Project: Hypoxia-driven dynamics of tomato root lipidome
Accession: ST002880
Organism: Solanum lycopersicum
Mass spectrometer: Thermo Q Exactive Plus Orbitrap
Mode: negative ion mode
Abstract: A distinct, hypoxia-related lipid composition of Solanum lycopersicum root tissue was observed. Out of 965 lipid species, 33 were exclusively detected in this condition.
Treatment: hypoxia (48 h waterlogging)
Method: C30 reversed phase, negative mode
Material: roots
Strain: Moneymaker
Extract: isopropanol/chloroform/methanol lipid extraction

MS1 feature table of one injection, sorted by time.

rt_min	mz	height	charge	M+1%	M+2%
11.34	892.5320	5.5e4	-	-	-
11.36	764.5251	6.5e4	-	-	-
11.40	710.4770	2.0e5	-	-	-
11.42	239.0595	1.8e5	-	-	-
11.42	636.4249	9.4e4	1	57	-
11.42	313.0784	8.6e4	-	-	-
11.42	223.0280	6.7e4	-	-	-
11.42	165.0399	5.7e4	-	-	-
11.43	887.5141	2.2e5	-	-	-
11.43	111.0074	5.4e4	-	-	-
11.46	933.5046	3.3e5	1	59	25
11.46	146.9223	3.0e5	-	-	-
11.46	575.4353	1.2e5	1	36	-
11.46	945.5805	5.3e4	1	65	-
11.49	739.4566	1.7e5	-	-	-
11.49	112.9456	1.6e5	-	-	-
11.49	112.9977	7.4e4	-	-	-
11.52	112.9875	7.8e4	-	-	-
11.52	684.4612	5.8e4	-	-	-
11.54	798.5295	1.8e5	1	57	22
11.54	127.0388	8.0e4	-	-	-
11.54	152.0342	5.8e4	-	-	-
11.57	117.9178	4.4e5	-	-	-
11.57	145.9301	2.7e5	-	-	-
11.57	259.9007	1.8e5	-	-	-
11.57	158.9674	1.1e5	-	-	-
11.57	341.8575	1.1e5	-	-	-
11.57	201.8584	8.8e4	-	-	-
11.57	655.4349	8.7e4	1	42	-
11.57	160.9344	7.9e4	-	-	-
11.57	740.4596	7.7e4	-	-	-
11.57	210.9160	5.8e4	-	-	-
11.57	260.8993	5.7e4	-	-	-
11.57	340.8597	5.4e4	-	-	-
11.57	164.8945	5.3e4	-	-	-
11.60	114.9327	4.7e5	-	-	-
11.60	200.8583	4.4e5	-	-	-
11.60	782.4984	2.1e5	1	45	11
11.60	791.5318	1.8e5	-	-	-
11.60	303.8986	1.8e5	1	21	-
11.60	112.9805	1.5e5	-	-	-
11.60	112.9884	1.5e5	-	-	-
11.60	199.8504	1.4e5	-	-	-
11.60	158.9813	1.3e5	-	-	-
11.60	740.5249	1.2e5	1	44	-
11.60	226.9781	1.2e5	-	-	-
11.60	112.9803	1.2e5	-	-	-
11.60	159.0388	1.0e5	-	-	-
11.60	115.9594	1.0e5	-	-	-
11.60	176.9123	9.9e4	-	-	-
11.60	336.8556	9.4e4	-	-	-
11.60	213.9103	9.4e4	-	-	-
11.60	256.9063	8.9e4	-	-	-
11.60	115.9151	8.8e4	-	-	-
11.60	765.4750	7.5e4	1	57	-
11.60	334.8551	7.3e4	-	-	-
11.60	146.9379	7.3e4	-	-	-
11.60	754.5029	6.4e4	-	-	-
11.60	116.8856	5.8e4	-	-	-
11.60	629.1268	5.7e4	-	-	-
11.60	198.8638	5.6e4	-	-	-
11.60	407.1690	5.5e4	-	-	-
11.60	112.9976	5.4e4	-	-	-
11.62	819.5007	2.9e5	1	53	21
11.62	696.4607	1.2e5	1	40	-
11.62	158.9682	1.1e5	-	-	-
11.62	158.9089	1.0e5	-	-	-
11.62	437.2060	7.4e4	1	30	-
11.62	600.4670	7.1e4	-	-	-
11.62	333.8562	6.6e4	-	-	-
11.62	116.9236	6.6e4	-	-	-
11.62	228.9055	5.6e4	-	-	-
11.65	643.1786	1.6e5	1	55	19
11.65	765.5156	1.6e5	1	31	-
11.65	597.1888	1.1e5	-	-	-
11.65	573.4189	6.0e4	-	-	-
11.68	714.5087	2.5e5	1	49	-
11.68	383.2594	2.3e5	-	-	-
11.68	812.5456	2.3e5	-	-	-
11.68	113.0230	2.1e5	-	-	-
11.68	112.9977	6.4e4	-	-	-
11.70	103.0386	1.5e5	-	-	-
11.70	602.4803	1.3e5	1	49	-
11.70	561.4195	1.3e5	1	44	-
11.70	884.4233	7.0e4	-	-	-
11.73	369.3375	4.8e5	1	24	4
11.73	885.4224	1.3e5	-	-	-
11.73	588.4669	8.7e4	1	51	-
11.76	813.5480	1.1e5	-	-	-
11.76	792.5363	1.0e5	-	-	-
11.76	818.5565	7.5e4	1	45	-
11.78	133.9223	4.1e5	-	-	-
11.81	146.9222	2.8e5	-	-	-
11.81	836.4173	1.1e5	1	61	23
11.83	886.4230	7.9e4	1	37	-
11.85	371.2242	7.7e4	-	-	-
11.87	731.4870	1.5e5	1	68	-
11.87	384.2628	8.2e4	-	-	-
11.90	769.5029	4.6e5	1	43	9
11.90	774.5294	4.5e5	-	-	-
11.90	193.0863	5.8e4	-	-	-
11.92	114.9327	5.2e5	-	-	-
11.92	829.5136	1.3e5	1	55	-
11.92	843.4124	1.0e5	1	50	-
11.92	115.9149	9.0e4	-	-	-
11.95	740.4865	3.1e5	1	64	20
11.98	159.0392	1.4e5	1	12	-
11.98	116.9676	6.2e4	-	-	-
11.98	790.5693	5.6e4	1	48	-
12.00	117.9177	5.4e5	-	-	-
12.00	134.8934	4.4e5	-	-	-
12.00	815.4606	9.8e4	1	52	-
12.00	118.9314	8.5e4	-	-	-
12.03	780.5186	4.8e5	1	51	15
12.03	754.5030	1.6e5	1	43	-
12.03	115.9405	7.1e4	-	-	-
12.03	115.9250	5.6e4	-	-	-
12.06	158.9676	1.7e5	1	18	-
12.08	748.5142	2.4e5	1	44	49
12.08	812.4619	9.9e4	1	52	41
12.08	830.4739	8.1e4	-	-	-
12.08	848.4396	6.2e4	-	-	-
12.08	832.4697	5.9e4	-	-	-
12.08	427.3430	5.6e4	-	-	-
12.11	858.4679	3.5e5	1	60	34
12.11	775.5330	3.0e5	1	43	17
12.11	870.5258	2.0e5	1	62	-
12.11	115.9160	9.9e4	-	-	-
12.11	144.9586	8.4e4	-	-	-
12.11	642.4780	7.2e4	-	-	-
12.11	158.0813	6.8e4	-	-	-
12.13	997.6111	5.7e4	1	49	-
12.16	160.9783	2.7e5	-	-	-
12.16	112.9449	1.4e5	-	-	-
12.16	158.9092	1.4e5	-	-	-
12.16	115.8786	1.2e5	-	-	-
12.16	159.0411	9.0e4	-	-	-
12.16	116.8864	6.9e4	-	-	-
12.16	783.5992	6.8e4	1	64	-
12.19	118.9351	1.7e5	-	-	-
12.19	115.9150	1.1e5	-	-	-
12.19	483.1958	9.7e4	1	45	-
12.19	144.8651	5.8e4	-	-	-
12.19	158.9897	5.6e4	-	-	-
12.21	118.9256	2.9e5	-	-	-
12.21	597.1891	1.4e5	1	50	-
12.21	112.9802	1.3e5	-	-	-
12.21	551.1989	6.7e4	-	-	-
12.21	237.0803	6.5e4	-	-	-
12.24	724.4931	4.0e5	1	44	14
12.24	160.9174	2.6e5	-	-	-
12.24	134.9206	2.1e5	-	-	-
12.24	114.9886	1.3e5	-	-	-
12.24	780.5404	1.0e5	1	63	-
12.24	119.9230	1.0e5	-	-	-
12.24	437.2060	9.5e4	-	-	-
12.24	157.9000	9.2e4	-	-	-
12.24	688.4833	9.1e4	-	-	-
12.24	629.1272	7.8e4	-	-	-
12.24	144.9279	7.4e4	-	-	-
12.24	795.5290	7.4e4	-	-	-
12.24	583.1370	7.1e4	1	38	-
12.24	335.8564	6.8e4	-	-	-
12.24	407.1689	6.2e4	-	-	-
12.24	808.5121	6.0e4	-	-	-
12.24	206.8828	5.9e4	-	-	-
12.27	131.9145	2.5e5	1	16	-
12.27	136.8905	1.5e5	-	-	-
12.27	115.9237	1.3e5	-	-	-
12.27	115.9607	1.1e5	-	-	-
12.27	160.9345	1.0e5	-	-	-
12.27	159.8929	1.0e5	-	-	-
12.27	334.8549	9.5e4	-	-	-
12.27	160.9901	9.1e4	-	-	-
12.27	115.9227	8.8e4	-	-	-
12.27	180.9726	7.5e4	-	-	-
12.27	206.9722	6.6e4	-	-	-
12.27	340.8597	5.9e4	-	-	-
12.27	343.8530	5.8e4	-	-	-
12.29	100.9245	4.3e5	-	-	-
12.29	259.9008	3.4e5	-	-	-
12.29	770.4982	2.3e5	1	44	-
12.29	201.8585	1.5e5	-	-	-
12.29	112.9462	1.3e5	-	-	-
12.29	333.8562	1.1e5	-	-	-
12.29	115.8798	1.0e5	-	-	-
12.29	158.9109	9.2e4	-	-	-
12.29	156.8939	8.9e4	-	-	-
12.29	146.9379	8.6e4	-	-	-
12.29	112.9976	8.1e4	-	-	-
12.29	116.9684	7.1e4	-	-	-
12.29	190.9205	7.1e4	-	-	-
12.29	338.8578	6.8e4	-	-	-
12.32	145.9301	4.2e5	-	-	-
12.32	130.9278	3.4e5	-	-	-
12.32	303.8986	2.9e5	1	25	-
12.32	796.5124	2.3e5	1	42	-
12.32	226.9781	2.2e5	-	-	-
12.32	117.9238	1.6e5	-	-	-
12.32	102.9305	1.6e5	-	-	-
12.32	101.9227	1.5e5	-	-	-
12.32	213.9102	1.4e5	-	-	-
12.32	336.8559	1.4e5	-	-	-
12.32	754.5398	9.0e4	1	43	-
12.32	274.8960	8.6e4	-	-	-
12.32	417.8759	7.9e4	-	-	-
12.32	812.5457	7.6e4	-	-	-
12.32	779.4994	7.2e4	-	-	-
12.32	257.9083	6.8e4	-	-	-
12.32	116.8864	6.5e4	-	-	-
12.32	762.5075	6.2e4	-	-	-
12.32	164.8946	5.7e4	-	-	-
12.32	779.5296	5.6e4	-	-	-
12.35	199.8505	2.6e5	-	-	-
12.35	342.8551	1.7e5	-	-	-
12.35	341.8575	1.5e5	-	-	-
12.35	256.9064	1.5e5	-	-	-
12.35	728.5255	1.2e5	1	45	-
12.35	173.9254	1.2e5	-	-	-
12.35	160.8917	1.0e5	-	-	-
12.35	260.8990	9.6e4	-	-	-
12.35	198.8638	9.2e4	-	-	-
12.35	578.4192	8.4e4	-	-	-
12.35	330.8571	8.3e4	-	-	-
12.35	210.9160	7.9e4	-	-	-
12.35	261.9142	7.7e4	-	-	-
12.35	116.9316	7.3e4	-	-	-
12.35	135.8936	6.6e4	-	-	-
12.35	144.8665	6.4e4	-	-	-
12.35	193.9308	5.8e4	-	-	-
12.35	666.4721	5.8e4	-	-	-
12.35	146.9302	5.3e4	-	-	-
12.37	117.9178	5.2e5	-	-	-
12.37	112.9801	1.4e5	-	-	-
12.37	115.9155	1.2e5	-	-	-
12.37	101.9400	1.1e5	-	-	-
12.37	158.9089	1.1e5	-	-	-
12.37	228.9055	9.8e4	-	-	-
12.37	144.9284	7.2e4	-	-	-
12.37	161.8931	5.8e4	-	-	-
12.37	643.4385	5.7e4	-	-	-
12.37	332.8554	5.5e4	-	-	-
12.40	750.5074	2.9e5	1	35	-
12.40	112.9885	1.6e5	-	-	-
12.40	112.9450	1.6e5	-	-	-
12.40	128.9273	1.6e5	-	-	-
12.40	728.4794	1.1e5	1	53	-
12.40	602.4827	1.1e5	1	44	-
12.40	705.4714	9.9e4	1	37	-
12.40	614.5008	9.8e4	1	38	-
12.40	112.9900	5.4e4	-	-	-
12.43	353.2125	5.9e4	-	-	-
12.43	682.4878	5.9e4	-	-	-
12.50	976.4909	5.3e4	-	-	-
12.52	112.9978	6.8e4	-	-	-
12.59	790.5514	2.1e5	-	-	-
12.61	772.5160	8.1e4	-	-	-
12.61	767.5459	5.9e4	-	-	-
12.63	754.5038	1.0e5	1	51	-
12.63	975.4908	8.8e4	-	-	-
12.64	766.5416	6.6e4	-	-	-
12.69	719.4877	1.8e5	1	38	13
12.69	690.5082	1.1e5	1	50	-
12.72	947.5949	1.2e5	1	49	19
12.72	935.5194	1.1e5	1	74	-
12.72	889.5317	1.0e5	1	64	-
12.74	856.5254	1.5e5	1	44	-
12.74	578.4195	1.1e5	1	49	-
12.80	146.9224	3.1e5	-	-	-
12.80	715.4562	1.2e5	1	44	-
12.80	112.9809	8.6e4	-	-	-
12.80	767.4874	8.3e4	1	43	-
12.83	113.0231	1.8e5	-	-	-
12.83	657.4505	1.3e5	1	50	-
12.85	859.5344	3.4e5	1	49	20
12.85	840.5456	2.5e5	1	45	15
12.85	726.5508	2.5e5	1	45	11
12.85	814.5611	1.9e5	1	43	-
12.85	741.4720	1.8e5	1	44	16
12.88	767.5317	3.2e5	1	48	-
12.88	872.4837	6.6e4	1	55	-
12.88	884.5410	6.4e4	-	-	-
12.88	730.5035	6.2e4	-	-	-
12.88	341.8575	5.7e4	-	-	-
12.88	762.5305	5.6e4	1	69	-
12.90	829.5667	4.5e5	-	-	-
12.90	112.9800	1.3e5	-	-	-
12.90	158.9674	1.0e5	-	-	-
12.90	128.9273	8.9e4	-	-	-
12.90	112.9977	6.2e4	-	-	-
12.90	497.3463	5.9e4	-	-	-
12.93	429.3587	1.7e5	1	27	-
12.93	158.9682	8.8e4	-	-	-
12.93	112.9890	8.0e4	-	-	-
12.93	158.9809	7.9e4	-	-	-
12.93	342.8552	7.8e4	-	-	-
12.93	115.9150	7.5e4	-	-	-
12.93	115.9149	5.6e4	-	-	-
12.96	258.9008	5.1e5	-	-	-
12.96	212.9103	4.7e5	-	-	-
12.96	200.8582	2.8e5	-	-	-
12.96	340.2364	2.1e5	-	-	-
12.96	643.1788	1.2e5	1	50	16
12.96	718.4726	7.2e4	1	51	-
12.96	201.8584	6.2e4	-	-	-
12.96	336.8557	6.0e4	-	-	-
12.96	260.8991	5.6e4	-	-	-
12.99	313.0787	1.4e5	-	-	-
12.99	127.0388	1.0e5	-	-	-
12.99	239.0595	9.9e4	-	-	-
12.99	259.9008	9.8e4	-	-	-
12.99	165.0399	8.6e4	-	-	-
12.99	158.9814	8.1e4	-	-	-
12.99	483.2784	8.0e4	-	-	-
13.01	136.8904	1.8e5	-	-	-
13.01	847.4320	6.4e4	-	-	-
13.01	135.8936	5.7e4	-	-	-
13.04	604.4949	3.0e5	1	38	11
13.07	830.5696	1.3e5	-	-	-
13.07	886.4389	6.1e4	-	-	-
13.09	707.4873	1.1e5	1	38	-
13.09	888.4402	7.9e4	-	-	-
13.11	839.4357	5.6e4	-	-	-
13.13	561.5231	1.2e5	1	37	-
13.14	738.4392	1.4e5	-	-	-
13.14	738.4532	9.2e4	-	-	-
13.16	845.4281	2.6e5	1	50	-
13.16	831.5305	1.3e5	1	45	17
13.16	838.4339	1.1e5	-	-	-
13.16	887.4387	1.0e5	-	-	-
13.16	852.5751	9.7e4	1	56	-
13.16	384.2629	7.0e4	-	-	-
13.16	739.1466	5.4e4	1	64	-
13.17	760.5578	2.2e5	1	45	19
13.17	737.8595	6.0e4	-	-	-
13.18	767.5310	1.3e5	-	-	-
13.20	127.0388	9.4e4	-	-	-
13.20	842.4279	6.7e4	1	63	-
13.20	158.9812	6.6e4	-	-	-
13.22	598.5056	5.0e5	1	37	9
13.22	843.5299	5.8e4	1	44	-
13.25	666.4928	1.2e5	-	-	-
13.28	752.5360	7.3e4	-	-	-
13.30	756.5188	4.9e5	1	39	9
13.30	145.0495	3.2e5	-	-	-
13.30	771.5184	1.3e5	-	-	-
13.30	112.9462	8.6e4	-	-	-
13.30	112.9978	6.2e4	-	-	-
13.33	596.4900	2.8e5	1	32	-
13.33	710.4662	2.3e5	1	50	-
13.33	664.4772	1.2e5	1	35	-
13.33	181.0862	9.5e4	-	-	-
13.41	704.5238	5.9e4	-	-	-
13.41	768.5180	5.4e4	1	67	-
13.44	835.5593	1.1e5	1	66	-
13.44	824.5464	8.3e4	1	42	-
13.44	111.0074	5.3e4	-	-	-
13.46	859.5345	4.8e5	1	56	17
13.49	776.5452	3.9e5	1	38	11
13.49	756.5637	2.2e5	1	55	13
13.49	112.9798	1.4e5	-	-	-
13.49	870.5405	5.8e4	1	66	-
13.52	798.5292	2.4e5	1	46	-
13.52	112.9449	1.5e5	-	-	-
13.52	680.4876	8.9e4	1	38	-
13.52	729.4717	5.3e4	-	-	-
13.52	159.0289	5.3e4	-	-	-
13.54	684.4694	1.7e5	-	-	-
13.54	127.0388	9.8e4	-	-	-
13.54	721.5035	9.6e4	1	45	-
13.57	873.5500	7.0e4	1	70	-
13.60	772.5139	4.5e5	1	49	-
13.60	739.5410	2.3e5	-	-	-
13.60	112.9802	1.5e5	-	-	-
13.60	117.9237	1.1e5	-	-	-
13.60	112.9977	8.8e4	-	-	-
13.60	840.4719	6.6e4	1	59	-
13.62	786.5738	2.1e5	1	45	-
13.62	158.9676	1.3e5	-	-	-
13.62	136.8905	1.1e5	-	-	-
13.62	158.9813	1.1e5	-	-	-
13.62	781.5473	1.1e5	1	51	-
13.62	709.4819	1.1e5	-	-	-
13.62	484.2504	8.3e4	-	-	-
13.62	144.9587	7.4e4	-	-	-
13.62	147.0652	5.3e4	-	-	-
13.65	683.4661	4.0e5	-	-	-
13.65	793.5147	4.0e5	1	48	13
13.65	145.0495	3.5e5	-	-	-
13.65	112.9806	1.4e5	-	-	-
13.65	158.9690	1.2e5	-	-	-
13.65	102.9305	1.2e5	-	-	-
13.65	128.9273	9.7e4	-	-	-
13.65	184.8890	8.5e4	-	-	-
13.65	437.2059	8.0e4	-	-	-
13.65	333.8560	7.8e4	-	-	-
13.65	653.5114	7.6e4	1	37	-
13.65	228.9055	7.0e4	-	-	-
13.65	439.2521	6.8e4	-	-	-
13.65	685.4729	5.5e4	-	-	-
